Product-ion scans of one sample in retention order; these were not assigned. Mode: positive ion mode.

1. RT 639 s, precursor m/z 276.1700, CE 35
[258.1118,100.0]; [259.1548,57.0]; [232.1434,24.3]; [128.9834,24.3]; [241.1566,10.6]; [240.1015,9.0]; [175.1985,7.5]; [157.0400,5.4]; [214.1453,5.4]; [217.1201,3.8]; [146.9369,3.4]; [267.0091,2.6]; [215.0876,2.5]; [158.0789,2.0]; [83.9394,1.7]; [112.0105,1.6]; [198.0573,1.6]; [216.0093,1.5]; [140.0868,1.5]; [242.1992,1.4]; [196.9881,1.4]; [144.0554,1.2]; [148.0610,1.2]; [222.2065,1.0]

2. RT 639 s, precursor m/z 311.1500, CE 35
[156.0467,100.0]; [302.0607,56.3]; [293.2373,45.1]; [294.3458,11.9]; [257.3075,9.3]; [225.0382,9.1]; [279.0970,8.2]; [283.2500,6.9]; [225.9158,6.7]; [265.0872,6.4]; [227.0791,6.3]; [284.1998,5.5]; [268.1576,5.2]; [274.1017,5.1]; [289.8221,4.8]; [274.9258,4.7]; [174.2222,4.4]; [239.9844,4.3]; [288.7457,4.0]; [244.2727,3.6]; [188.8469,3.3]; [222.9753,2.9]; [216.0443,2.8]; [235.1460,2.7]; [220.9482,2.5]; [253.2220,2.4]; [159.1741,2.2]; [193.2139,2.0]

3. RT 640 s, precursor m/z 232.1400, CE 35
[215.0941,100.0]; [172.0749,15.3]; [214.1628,14.2]; [173.0850,12.7]; [157.1033,12.3]; [158.0698,11.1]; [223.0002,8.0]; [198.0660,7.4]; [197.0500,5.8]; [139.9165,3.8]; [111.9716,3.1]; [187.9366,2.4]; [99.9573,2.2]; [175.1144,1.9]; [115.0267,1.7]; [155.0496,1.5]; [115.9915,1.4]; [201.0656,1.4]; [190.1750,1.2]

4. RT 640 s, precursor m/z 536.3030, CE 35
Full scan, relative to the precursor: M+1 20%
[518.3486,100.0]; [352.1572,63.9]; [519.3454,51.3]; [517.4790,31.3]; [500.3829,30.4]; [381.0681,19.9]; [276.2150,18.3]; [351.0542,18.3]; [452.2610,16.8]; [507.2234,16.7]; [527.6932,15.6]; [366.2802,11.7]; [390.3986,11.5]; [260.1453,11.1]; [407.3652,10.4]; [471.9614,10.3]; [332.2208,9.4]; [430.1545,9.1]; [501.4399,8.8]; [302.1197,8.7]; [301.1115,8.6]; [505.1349,8.3]; [421.7221,7.6]; [336.3049,7.4]; [353.0817,7.3]; [388.3669,7.2]; [506.2307,7.0]; [483.4249,6.7]

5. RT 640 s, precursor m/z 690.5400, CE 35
[672.3240,100.0]; [673.3829,79.7]; [636.2285,68.2]; [506.1714,36.2]; [544.2407,31.3]; [501.4802,21.4]; [429.2416,20.9]; [606.1160,20.4]; [415.2938,20.3]; [500.5131,19.5]; [518.4872,18.3]; [576.4545,18.3]; [527.3503,16.8]; [509.3578,13.0]; [661.4096,12.3]; [372.3187,12.1]; [443.2318,11.9]; [510.3852,11.8]; [543.5419,11.6]; [655.4525,11.6]; [654.3293,11.2]; [504.2950,10.9]; [492.0098,10.5]; [534.5297,10.5]; [431.4991,9.8]; [644.0266,9.0]; [433.1099,8.8]; [474.4075,8.7]

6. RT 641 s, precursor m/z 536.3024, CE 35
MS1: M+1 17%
[352.2186,100.0]; [518.3537,80.3]; [517.3690,71.2]; [519.2407,66.9]; [276.2662,28.6]; [381.1329,26.3]; [507.4094,22.3]; [526.6705,22.2]; [351.4258,22.2]; [408.2126,22.0]; [452.0815,21.8]; [500.3294,19.4]; [366.1423,18.9]; [390.2150,17.6]; [389.0551,16.4]; [501.4307,14.4]; [493.9350,13.8]; [520.2924,13.2]; [506.4237,12.5]; [528.5449,12.2]; [491.9589,12.1]; [499.3298,11.9]; [446.7386,11.7]; [447.7628,11.1]; [482.3527,11.0]; [483.3773,10.7]; [399.2873,9.8]; [421.3949,9.2]

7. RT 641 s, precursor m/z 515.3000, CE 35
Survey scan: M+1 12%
[498.4632,100.0]; [497.3937,32.5]; [485.3858,17.6]; [313.2105,16.5]; [359.2896,13.9]; [480.3730,12.4]; [322.0693,11.8]; [479.3946,11.5]; [473.4713,11.4]; [296.2006,8.4]; [428.4382,6.5]; [254.2302,4.9]; [453.2565,3.5]; [401.2834,3.3]; [411.4611,3.3]; [455.3580,3.2]; [279.1056,3.0]; [369.1635,3.0]; [468.4171,2.9]; [410.4432,2.8]; [271.1871,2.7]; [481.4052,2.5]; [341.2831,2.4]; [379.3755,2.2]; [462.3127,1.9]; [360.2694,1.5]; [368.2450,1.4]; [232.0743,1.3]

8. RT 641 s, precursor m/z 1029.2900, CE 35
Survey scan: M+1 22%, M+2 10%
[867.4570,100.0]; [705.2594,69.7]; [849.4156,56.6]; [969.3643,49.3]; [687.3693,18.1]; [939.3213,12.3]; [970.4431,3.0]; [909.2523,2.8]; [1011.3440,1.7]; [525.5941,1.5]; [585.5922,1.5]; [894.2054,1.3]

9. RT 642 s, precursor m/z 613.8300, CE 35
[597.3275,100.0]; [596.3156,91.3]; [515.4725,66.2]; [595.3908,55.2]; [457.9476,22.9]; [476.7997,11.5]; [578.2524,10.6]; [500.4307,10.2]; [352.2097,9.8]; [467.2603,9.7]; [368.2522,8.5]; [353.2438,6.6]; [491.2751,6.5]; [357.2305,6.5]; [478.3961,6.0]; [468.3588,5.9]; [577.3540,5.9]; [484.3641,5.3]; [579.8586,5.2]; [536.7150,5.1]; [516.2951,4.9]; [425.0152,4.9]; [499.4974,4.8]; [338.1011,4.8]; [441.3771,4.8]; [463.0823,4.4]; [463.8042,3.9]; [568.0076,3.9]

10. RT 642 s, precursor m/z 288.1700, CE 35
[272.2325,100.0]; [278.9595,66.5]; [175.1079,14.7]; [230.2202,13.9]; [254.2747,11.4]; [124.9779,10.4]; [157.0492,7.0]; [271.3022,6.9]; [225.9818,5.7]; [236.7971,5.6]; [258.9923,5.6]; [141.9162,4.6]; [189.2028,4.0]; [173.0856,3.0]; [139.9152,2.9]; [209.0987,2.8]; [229.2328,2.7]; [159.0609,2.7]; [269.2768,2.5]; [148.1390,2.3]; [170.9492,2.2]; [285.7156,2.0]; [228.1073,1.6]; [232.2834,1.5]; [275.7321,1.4]; [278.1697,1.3]

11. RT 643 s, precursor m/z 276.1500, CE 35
[258.1438,100.0]; [259.1158,60.4]; [232.1673,31.0]; [129.0759,17.4]; [241.1219,11.4]; [214.1665,9.6]; [175.1194,9.2]; [240.0984,8.4]; [157.0889,6.2]; [215.1450,4.5]; [147.0576,4.1]; [158.0727,4.1]; [217.1763,3.5]; [144.0138,2.5]; [197.0570,2.2]; [83.9855,1.9]; [216.2125,1.6]; [242.1245,1.5]; [140.0826,1.4]; [111.9646,1.4]; [130.0811,1.4]; [266.8898,1.2]; [114.9802,1.2]; [198.1995,1.1]; [222.2644,1.0]

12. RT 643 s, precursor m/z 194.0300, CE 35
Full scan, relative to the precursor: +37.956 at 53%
[184.8409,100.0]; [149.0323,9.5]; [176.1736,6.9]; [102.1293,6.2]; [75.9877,4.8]; [177.1472,4.6]; [147.0471,3.7]; [109.0889,2.3]; [89.0413,2.0]; [123.0431,1.5]

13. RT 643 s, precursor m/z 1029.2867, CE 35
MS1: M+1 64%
[969.3945,100.0]; [867.3418,90.8]; [705.3018,54.9]; [849.3344,42.9]; [687.2799,22.0]; [939.4364,14.1]; [909.3370,11.6]; [1011.2572,4.6]; [807.3914,3.0]; [706.0930,2.6]; [970.5652,1.6]; [525.3527,1.6]; [397.7455,1.3]; [894.3835,1.2]; [543.1824,1.1]

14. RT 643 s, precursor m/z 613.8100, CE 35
[515.4025,100.0]; [597.4166,46.6]; [596.3816,36.7]; [595.3681,20.8]; [477.3205,13.3]; [467.0023,9.5]; [352.0870,9.0]; [458.0831,8.4]; [357.0957,6.1]; [478.1766,5.8]; [516.4904,5.8]; [568.0211,5.3]; [464.3370,5.3]; [342.2640,4.6]; [482.2629,4.4]; [460.5484,3.8]; [578.5876,3.8]; [396.0371,3.8]; [542.3967,3.8]; [476.5164,3.7]; [604.5505,3.7]; [364.1827,3.5]; [556.2652,3.2]; [513.2459,2.8]; [590.9411,2.8]; [500.3750,2.3]; [579.5140,2.1]; [341.0791,2.0]

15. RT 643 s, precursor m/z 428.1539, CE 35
[410.1526,100.0]; [228.0621,57.8]; [411.3156,14.6]; [257.1219,13.3]; [300.2070,7.8]; [398.2894,7.0]; [312.2199,6.7]; [299.3581,6.3]; [282.1852,6.2]; [313.1920,6.2]; [239.1824,4.9]; [290.3307,4.8]; [272.1365,4.7]; [210.1268,3.8]; [353.3427,3.6]; [392.3257,3.6]; [366.1363,3.5]; [384.2762,3.4]; [393.2758,2.7]; [280.9167,2.2]; [368.1417,2.0]; [397.0146,2.0]; [381.2912,1.8]; [356.2656,1.7]; [420.0715,1.5]; [273.3014,1.5]; [180.2182,1.4]; [364.0971,1.3]

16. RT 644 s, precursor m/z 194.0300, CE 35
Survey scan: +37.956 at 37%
[185.0630,100.0]; [176.1068,23.9]; [156.0144,18.2]; [111.9304,15.1]; [138.9255,4.8]; [146.9375,4.7]; [173.0738,4.7]; [157.1210,4.1]

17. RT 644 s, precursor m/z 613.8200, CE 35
[515.4691,100.0]; [596.3525,35.0]; [477.1316,25.5]; [597.3517,22.1]; [458.0945,8.8]; [478.1544,7.8]; [595.3184,7.7]; [564.7018,6.6]; [468.2255,6.5]; [485.1198,6.0]; [341.3067,5.4]; [357.2541,4.5]; [516.4809,3.8]; [342.2054,3.6]; [375.3410,3.0]; [486.2587,2.7]; [439.0250,2.6]; [337.9883,2.6]; [342.8129,2.5]; [366.0613,1.9]; [552.6848,1.9]; [466.7572,1.9]; [484.2758,1.7]; [249.3023,1.7]; [434.4189,1.7]; [514.8040,1.7]; [381.9916,1.6]; [491.5145,1.6]

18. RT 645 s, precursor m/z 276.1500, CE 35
[258.1394,100.0]; [259.1514,62.2]; [232.1292,35.4]; [129.0509,14.3]; [175.1655,11.7]; [241.1176,11.6]; [214.1763,9.0]; [157.0808,7.1]; [240.2051,4.6]; [158.1010,4.2]; [217.1732,4.1]; [215.1122,3.0]; [147.0932,3.0]; [140.0452,2.2]; [144.0328,2.1]; [84.0416,1.8]; [266.8838,1.7]; [197.1225,1.7]; [115.1121,1.5]; [111.9503,1.5]; [222.1861,1.4]; [242.2076,1.3]; [147.9875,1.2]; [115.9682,1.1]

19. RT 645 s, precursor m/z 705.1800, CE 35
[687.3720,100.0]; [686.3851,51.6]; [688.4088,17.7]; [569.4578,13.6]; [568.8198,10.4]; [448.3776,7.6]; [669.4078,6.9]; [531.4502,6.2]; [559.6191,5.6]; [452.2642,5.5]; [605.0549,5.1]; [590.5527,4.7]; [637.8332,4.5]; [351.3102,4.2]; [645.3412,4.1]; [621.1862,4.0]; [521.3558,4.0]; [489.2616,3.9]; [558.7061,3.8]; [668.3558,3.5]; [576.3052,3.2]; [572.7557,3.2]; [554.3234,2.8]; [549.8817,2.8]; [294.3597,2.8]; [543.4682,2.7]; [520.2216,2.7]; [626.6222,2.7]

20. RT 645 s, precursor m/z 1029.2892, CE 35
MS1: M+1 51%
[969.3950,100.0]; [867.4784,81.2]; [849.4083,62.8]; [705.2148,56.3]; [939.4149,24.2]; [687.3359,23.6]; [909.3394,11.0]; [1011.5249,9.0]; [585.4446,6.2]; [706.1655,5.9]; [621.4826,4.3]; [970.2791,4.1]; [890.8812,3.0]; [982.4012,2.9]; [951.2688,2.8]; [525.3507,2.6]; [866.8693,2.5]; [441.8982,2.4]; [797.7605,1.9]; [483.3475,1.7]; [868.4149,1.5]; [987.6688,1.4]; [949.4440,1.4]; [850.3345,1.2]; [753.9076,1.2]

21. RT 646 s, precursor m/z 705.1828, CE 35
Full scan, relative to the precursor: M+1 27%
[687.3942,100.0]; [686.4679,54.7]; [688.5115,21.6]; [569.2894,19.6]; [645.1613,8.8]; [606.1742,8.7]; [543.0581,7.0]; [661.6642,6.1]; [511.9932,3.9]; [671.4500,3.6]; [549.9214,3.2]; [536.8768,3.1]; [670.4499,3.1]; [669.5533,3.1]; [603.3906,2.8]; [567.2863,2.8]; [489.3575,2.8]; [652.6618,2.7]; [572.9921,2.6]; [275.6923,2.5]; [620.9357,2.4]; [668.5476,2.2]; [402.0991,2.1]; [558.8669,2.1]; [557.9854,2.0]; [549.2844,1.9]; [650.2236,1.8]; [658.3047,1.7]

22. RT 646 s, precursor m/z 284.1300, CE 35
[266.1212,100.0]; [249.1153,49.6]; [267.1033,31.7]; [248.0795,25.4]; [147.0257,18.6]; [156.0233,4.8]; [195.0282,3.9]; [130.0044,3.7]; [209.1382,2.9]; [137.9353,2.6]; [109.9800,2.2]; [239.1453,1.4]

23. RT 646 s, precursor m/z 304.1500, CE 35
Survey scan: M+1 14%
[286.1749,100.0]; [287.1638,14.2]; [268.1562,6.5]; [267.1908,6.2]; [157.1190,4.7]; [175.1344,4.5]; [269.1519,4.5]; [244.1161,2.9]; [245.0970,1.7]; [158.0779,1.4]; [251.1949,1.0]; [270.1814,1.0]

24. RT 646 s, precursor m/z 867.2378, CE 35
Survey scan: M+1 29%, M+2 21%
[705.3152,100.0]; [687.4067,32.2]; [807.3539,15.5]; [525.2732,7.0]; [543.1879,5.7]; [849.3804,5.3]; [706.3856,4.8]; [782.9527,3.8]; [681.9193,3.4]; [591.9322,3.4]; [817.7384,3.4]; [813.0202,3.3]; [747.8705,2.8]; [768.6337,2.6]; [483.3197,2.2]; [645.3207,2.1]; [730.7115,2.0]; [843.3865,1.7]; [688.5258,1.5]; [850.7166,1.5]; [674.0131,1.2]; [560.8284,1.1]; [777.4604,1.1]; [367.1738,1.0]

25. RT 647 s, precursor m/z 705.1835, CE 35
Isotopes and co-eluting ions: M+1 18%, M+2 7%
[687.4050,100.0]; [686.3876,58.8]; [569.2833,33.7]; [645.2411,23.9]; [688.2593,18.7]; [670.2263,15.5]; [605.9647,12.3]; [515.0435,9.8]; [488.1069,9.5]; [429.3198,9.4]; [669.3141,8.5]; [649.2156,8.5]; [650.3455,7.6]; [413.6923,6.7]; [671.1415,6.7]; [641.5739,6.5]; [654.6277,6.5]; [630.2918,5.8]; [549.9054,5.7]; [595.6215,5.4]; [652.3643,5.3]; [520.5579,5.0]; [568.3934,4.7]; [543.3318,4.7]; [542.5255,4.4]; [399.7976,3.8]; [463.4973,3.8]; [555.6558,3.7]

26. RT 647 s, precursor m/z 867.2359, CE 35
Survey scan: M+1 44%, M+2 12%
[705.3113,100.0]; [687.3339,38.7]; [807.2470,25.6]; [543.1758,13.7]; [849.3717,9.4]; [747.4695,3.2]; [525.3210,2.7]; [645.4963,2.5]; [730.8760,2.2]; [751.5097,2.1]; [706.3369,2.0]; [777.3672,1.9]; [730.1870,1.8]; [584.3599,1.5]; [794.4371,1.4]; [702.8976,1.4]; [739.7455,1.4]; [820.0836,1.3]; [592.1866,1.2]; [808.6218,1.2]; [724.9142,1.1]; [644.8887,1.0]

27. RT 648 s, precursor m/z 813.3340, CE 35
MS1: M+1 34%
[795.2479,100.0]; [785.4471,93.5]; [457.2090,89.6]; [796.2636,55.1]; [545.2018,53.3]; [784.4636,39.0]; [541.5919,38.2]; [678.6285,34.4]; [778.6650,31.4]; [555.1735,30.9]; [529.6543,26.3]; [708.6624,25.8]; [657.9502,24.5]; [763.7019,23.6]; [620.2187,21.9]; [638.1818,20.4]; [552.1010,16.4]; [651.7208,15.0]; [540.7430,11.3]; [728.5948,6.8]

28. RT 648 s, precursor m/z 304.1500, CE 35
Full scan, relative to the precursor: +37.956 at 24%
[286.1887,100.0]; [287.2856,10.7]; [267.1662,6.9]; [268.1721,5.6]; [175.0863,4.7]; [157.0131,4.6]; [269.2585,4.0]; [244.1499,2.6]; [158.0081,1.5]; [245.2350,1.4]; [251.2084,1.2]; [139.9543,1.2]

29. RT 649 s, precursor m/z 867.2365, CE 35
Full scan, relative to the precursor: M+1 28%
[705.3036,100.0]; [687.2523,30.3]; [807.3362,26.8]; [543.2380,9.1]; [849.3004,5.6]; [525.2170,2.8]; [483.2657,2.4]; [747.2944,2.0]; [645.3538,1.6]; [706.3019,1.4]; [381.3328,1.4]

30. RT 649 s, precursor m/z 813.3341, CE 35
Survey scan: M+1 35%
[677.0481,100.0]; [678.2405,66.7]; [619.7319,56.1]; [716.6133,53.8]; [777.4922,50.9]; [765.1851,49.4]; [457.3930,43.8]; [538.5004,43.7]; [579.5551,34.4]; [491.3762,33.5]; [729.1500,32.3]; [759.6530,32.2]; [374.3808,26.4]; [667.5974,26.4]; [795.5513,26.1]; [649.5139,25.7]; [472.3572,25.0]; [758.5076,21.2]; [637.2477,20.6]; [776.4379,18.8]; [796.9399,17.2]; [537.1680,15.3]; [714.8398,11.9]; [518.9697,11.8]

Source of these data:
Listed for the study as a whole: food metagenome, blank sample
MS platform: LTQ-FT (Thermo Fisher Scientific)
Sample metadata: food: Natto; organism: food metagenome
Study: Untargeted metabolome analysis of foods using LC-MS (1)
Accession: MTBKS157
